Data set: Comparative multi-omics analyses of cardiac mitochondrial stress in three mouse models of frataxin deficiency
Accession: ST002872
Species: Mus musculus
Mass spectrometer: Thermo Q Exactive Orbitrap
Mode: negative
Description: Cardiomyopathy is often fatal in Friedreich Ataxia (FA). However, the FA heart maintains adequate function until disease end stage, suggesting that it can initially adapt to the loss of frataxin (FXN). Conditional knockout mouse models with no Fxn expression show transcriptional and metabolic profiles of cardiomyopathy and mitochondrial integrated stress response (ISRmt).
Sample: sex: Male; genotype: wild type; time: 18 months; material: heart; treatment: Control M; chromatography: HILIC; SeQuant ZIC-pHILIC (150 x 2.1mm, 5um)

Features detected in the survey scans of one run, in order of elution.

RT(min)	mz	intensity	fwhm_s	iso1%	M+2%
12.01	260.088	4.6e4	15	-	-
12.01	731.010	3.2e4	10	-	-
12.01	272.930	2.8e4	12	-	-
12.01	281.031	2.7e4	11	-	-
12.01	440.987	2.4e4	14	-	-
12.01	197.045	2.1e4	7	-	-
12.04	347.038	1.1e5	10	-	-
12.04	271.931	9.0e4	14	-	-
12.04	538.978	7.9e4	11	-	-
12.04	366.966	6.6e4	11	-	-
12.04	268.937	4.8e4	14	-	-
12.04	169.062	4.3e4	172	-	-
12.04	379.028	4.2e4	15	-	-
12.04	268.974	3.8e4	11	-	-
12.04	281.045	3.7e4	10	-	-
12.04	85.757	3.5e4	11	-	-
12.04	430.051	3.5e4	10	-	-
12.04	678.033	2.6e4	10	-	-
12.04	207.009	2.3e4	39	-	-
12.04	284.267	2.2e4	42	-	-
12.06	709.029	8.4e4	11	-	-
12.06	234.002	3.8e4	15	-	-
12.06	121.041	3.6e4	44	-	-
12.06	828.065	3.4e4	6	-	-
12.06	211.001	3.4e4	20	-	-
12.06	111.045	2.7e4	77	-	-
12.06	850.047	2.6e4	6	-	-
12.06	179.997	2.6e4	23	-	-
12.06	351.006	2.4e4	7	-	-
12.06	128.074	2.2e4	6	-	-
12.06	162.077	2.1e4	44	-	-
12.08	268.983	9.7e4	19	-	-
12.08	382.047	4.6e4	10	-	-
12.08	208.061	3.9e4	61	-	-
12.08	730.077	3.3e4	10	-	-
12.08	573.038	2.5e4	6	-	-
12.08	125.047	2.4e4	25	-	-
12.08	181.050	2.3e4	33	-	-
12.08	244.985	2.0e4	10	-	-
12.08	595.021	1.9e4	7	-	-
12.08	656.052	1.9e4	9	-	-
12.10	390.044	6.4e4	14	-	-
12.10	128.031	4.2e4	30	-	-
12.10	157.014	2.9e4	14	-	-
12.10	371.019	2.3e4	11	-	-
12.10	881.038	2.1e4	5	-	-
12.10	115.023	2.1e4	27	-	-
12.10	195.041	1.8e4	25	-	-
12.12	415.041	1.1e5	15	-	-
12.12	174.031	3.6e4	10	-	-
12.12	177.048	2.7e4	16	-	-
12.12	140.017	2.6e4	14	-	-
12.12	252.997	2.4e4	12	-	-
12.12	312.095	2.4e4	44	-	-
12.12	114.002	2.2e4	24	-	-
12.12	310.994	2.2e4	9	-	-
12.12	213.067	1.9e4	9	-	-
12.12	137.967	1.9e4	11	-	-
12.12	187.072	1.8e4	23	-	-
12.14	170.947	6.3e4	10	-	-
12.14	354.026	2.3e4	6	-	-
12.14	449.116	2.2e4	10	-	-
12.14	144.038	2.1e4	21	-	-
12.14	173.056	1.5e4	16	-	-
12.16	182.013	8.1e4	20	-	-
12.16	174.034	4.5e4	8	-	-
12.16	128.072	1.8e4	13	-	-
12.16	752.059	1.5e4	9	-	-
12.18	175.038	2.7e4	10	-	-
12.18	144.992	2.0e4	20	-	-
12.18	368.036	1.9e4	5	-	-
12.18	127.034	1.8e4	5	-	-
12.20	448.113	1.1e5	15	-	-
12.20	554.055	5.2e4	6	-	-
12.20	475.046	3.7e4	10	-	-
12.20	202.026	3.2e4	54	-	-
12.20	104.043	2.2e4	48	-	-
12.20	171.030	2.0e4	44	-	-
12.22	404.023	4.2e4	6	-	-
12.22	250.973	3.8e4	16	-	-
12.22	273.966	3.4e4	10	-	-
12.22	188.035	2.6e4	31	-	-
12.22	131.054	2.5e4	55	-	-
12.22	243.062	2.3e4	13	-	-
12.22	139.023	2.3e4	13	-	-
12.22	498.076	1.9e4	5	-	-
12.22	620.017	1.9e4	13	-	-
12.24	127.999	8.2e4	14	-	-
12.24	171.041	4.5e4	25	-	-
12.24	593.077	2.6e4	5	-	-
12.24	337.055	2.6e4	8	-	-
12.24	191.035	2.3e4	35	-	-
12.27	366.067	6.2e4	11	-	-
12.27	598.036	5.5e4	11	-	-
12.27	155.071	3.4e4	80	-	-
12.27	112.987	3.1e4	19	-	-
12.27	152.010	2.6e4	10	-	-
12.27	211.025	2.5e4	8	-	-
12.27	231.006	1.5e4	10	-	-
12.29	232.010	1.3e5	11	-	-
12.29	421.064	8.1e4	9	-	-
12.29	614.143	5.0e4	13	-	-
12.29	120.981	4.9e4	13	-	-
12.29	325.014	4.0e4	15	-	-
12.29	534.064	3.9e4	10	-	-
12.29	659.039	3.8e4	10	-	-
12.29	384.078	2.9e4	8	-	-
12.29	466.111	2.8e4	9	-	-
12.29	682.104	2.5e4	11	-	-
12.29	307.996	2.2e4	8	-	-
12.29	97.029	2.1e4	15	-	-
12.29	514.068	2.1e4	6	-	-
12.29	138.039	1.8e4	18	-	-
12.31	533.066	3.7e4	11	-	-
12.31	750.057	2.6e4	11	-	-
12.31	234.098	2.4e4	86	-	-
12.31	119.030	1.9e4	10	-	-
12.33	637.057	1.2e5	10	21	-
12.33	515.055	8.0e4	13	-	-
12.33	203.067	3.1e4	23	-	-
12.33	130.998	2.6e4	15	-	-
12.33	192.990	2.1e4	36	-	-
12.33	116.972	2.0e4	19	-	-
12.33	151.514	2.0e4	10	-	-
12.33	191.028	1.8e4	11	-	-
12.33	121.004	1.6e4	23	-	-
12.35	613.139	1.6e5	15	-	-
12.35	85.029	1.3e5	20	-	-
12.35	387.117	6.9e4	14	-	-
12.35	202.987	3.9e4	83	-	-
12.35	218.006	3.5e4	65	-	-
12.35	325.032	2.9e4	18	-	-
12.35	277.057	2.7e4	13	-	-
12.35	379.028	2.2e4	9	-	-
12.35	875.031	2.0e4	10	-	-
12.35	411.048	2.0e4	9	-	-
12.35	110.001	1.8e4	10	-	-
12.35	199.134	1.6e4	13	-	-
12.37	127.999	8.5e4	11	-	-
12.37	168.991	3.5e4	13	-	-
12.37	391.033	2.4e4	18	-	-
12.37	182.009	2.2e4	27	-	-
12.37	144.045	2.0e4	19	-	-
12.37	199.097	1.9e4	18	-	-
12.37	109.000	1.9e4	11	-	-
12.39	453.065	7.7e4	10	29	-
12.39	149.988	2.6e4	24	-	-
12.39	228.944	2.2e4	8	-	-
12.39	195.041	1.7e4	6	-	-
12.41	165.040	1.4e5	20	-	-
12.41	508.011	6.0e4	14	-	-
12.41	853.050	5.4e4	13	-	-
12.41	83.014	4.1e4	23	-	-
12.41	361.018	3.4e4	10	-	-
12.41	290.945	2.6e4	9	-	-
12.41	137.003	2.5e4	52	-	-
12.41	523.989	2.5e4	13	-	-
12.41	128.072	2.2e4	15	-	-
12.41	147.024	2.0e4	10	-	-
12.41	166.054	1.7e4	11	-	-
12.43	435.054	1.2e5	11	-	-
12.43	448.004	1.0e5	15	-	-
12.43	628.055	5.6e4	10	-	-
12.43	186.041	4.4e4	15	-	-
12.43	670.057	3.2e4	10	-	-
12.43	261.016	3.1e4	8	-	-
12.43	112.012	2.8e4	23	-	-
12.43	153.055	2.4e4	33	-	-
12.43	194.906	2.1e4	13	-	-
12.43	110.044	1.9e4	23	-	-
12.43	127.076	1.8e4	9	-	-
12.43	156.001	1.8e4	11	-	-
12.43	148.023	1.7e4	18	-	-
12.46	369.021	3.5e4	5	-	-
12.46	193.035	3.0e4	23	-	-
12.46	774.067	2.7e4	5	-	-
12.46	153.067	2.1e4	26	-	-
12.46	157.025	1.9e4	11	-	-
12.46	106.041	1.7e4	11	-	-
12.48	290.034	9.2e4	8	-	-
12.48	427.053	3.9e4	19	-	-
12.48	128.040	3.6e4	41	-	-
12.48	421.038	3.2e4	8	-	-
12.48	177.048	2.3e4	9	-	-
12.48	185.056	1.7e4	14	-	-
12.50	409.043	5.8e4	16	-	-
12.50	252.018	5.5e4	9	-	-
12.50	245.012	5.2e4	6	-	-
12.50	545.981	3.4e4	5	-	-
12.50	125.900	2.8e4	43	-	-
12.50	200.056	1.7e4	10	-	-
12.52	143.108	7.8e4	415	-	-
12.52	151.061	3.3e4	31	-	-
12.52	163.999	1.9e4	13	-	-
12.52	209.056	1.7e4	9	-	-
12.54	322.000	1.3e5	7	-	-
12.54	366.960	8.2e4	14	-	-
12.54	396.000	7.0e4	6	-	-
12.54	138.980	7.0e4	11	-	-
12.54	621.975	6.8e4	6	-	-
